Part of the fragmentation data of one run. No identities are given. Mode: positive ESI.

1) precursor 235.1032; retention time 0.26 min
strong (>30%): 110.0438 235.1034
medium (5-30%): 162.0809 217.0915 207.1060 82.0211 93.0151 166.0398 83.0289 154.0513

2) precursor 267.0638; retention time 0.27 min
strong (>30%): 136.0374 137.0219
medium (5-30%): 211.0908 110.0435 267.0642 203.0612 165.0811 176.0357 141.0417 119.0083

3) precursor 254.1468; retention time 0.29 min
strong (>30%): 195.0942 167.0968
medium (5-30%): 125.0453 98.0309 194.1100 254.1466 196.0976
weak (<5%): 122.0706 166.1125 70.0317

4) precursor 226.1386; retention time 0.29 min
strong (>30%): 125.0452 209.1109 154.0513
medium (5-30%): 181.1134 70.0317 84.0496 153.0432 112.0483 210.1139 226.1385

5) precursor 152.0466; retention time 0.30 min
strong (>30%): 135.0055 134.0354 110.0068
medium (5-30%): 70.0319 82.0333 127.0610 106.0368 128.0203 80.0181 79.0231

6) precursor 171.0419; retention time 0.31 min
strong (>30%): 134.0353
medium (5-30%): 152.0480 135.0387 124.0495 106.0371
weak (<5%): 171.0423 79.0222 94.0353 123.0416 81.0256

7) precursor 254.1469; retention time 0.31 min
strong (>30%): 195.0942 167.0968
medium (5-30%): 125.0453 194.1097 98.0308 254.1468 196.0971
weak (<5%): 166.1119 122.0704 70.0313

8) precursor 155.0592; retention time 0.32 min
strong (>30%): 155.0590 70.0314 82.0331 127.0608
medium (5-30%): 136.0076 99.0622 85.0077 95.0316 92.9914 153.0399

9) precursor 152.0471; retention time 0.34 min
strong (>30%): 134.0354
medium (5-30%): 135.0055 106.0370 80.0178 94.0355 110.0072 108.0159 79.0224 124.0496 127.0255

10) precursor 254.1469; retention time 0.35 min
strong (>30%): 195.0940 167.0966
medium (5-30%): 125.0451 194.1099 254.1465 98.0308 196.0968
weak (<5%): 166.1122 122.0703 70.0317

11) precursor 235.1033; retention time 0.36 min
strong (>30%): 110.0437 235.1033
medium (5-30%): 146.0365 162.0810 82.0211 217.0918 93.0149 83.0289 207.1062 154.0512

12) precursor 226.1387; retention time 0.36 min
strong (>30%): 125.0452 209.1107 154.0512
medium (5-30%): 181.1135 70.0318 84.0496 153.0431 210.1142 112.0482 226.1385

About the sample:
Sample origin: Micrococcus sp.
MS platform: impact HD
Preparation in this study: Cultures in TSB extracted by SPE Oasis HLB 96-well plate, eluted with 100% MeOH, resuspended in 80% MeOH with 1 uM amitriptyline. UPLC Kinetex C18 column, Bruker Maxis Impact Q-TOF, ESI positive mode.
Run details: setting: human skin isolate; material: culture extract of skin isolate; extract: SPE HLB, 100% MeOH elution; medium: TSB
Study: Human Skin Microbiome Isolates
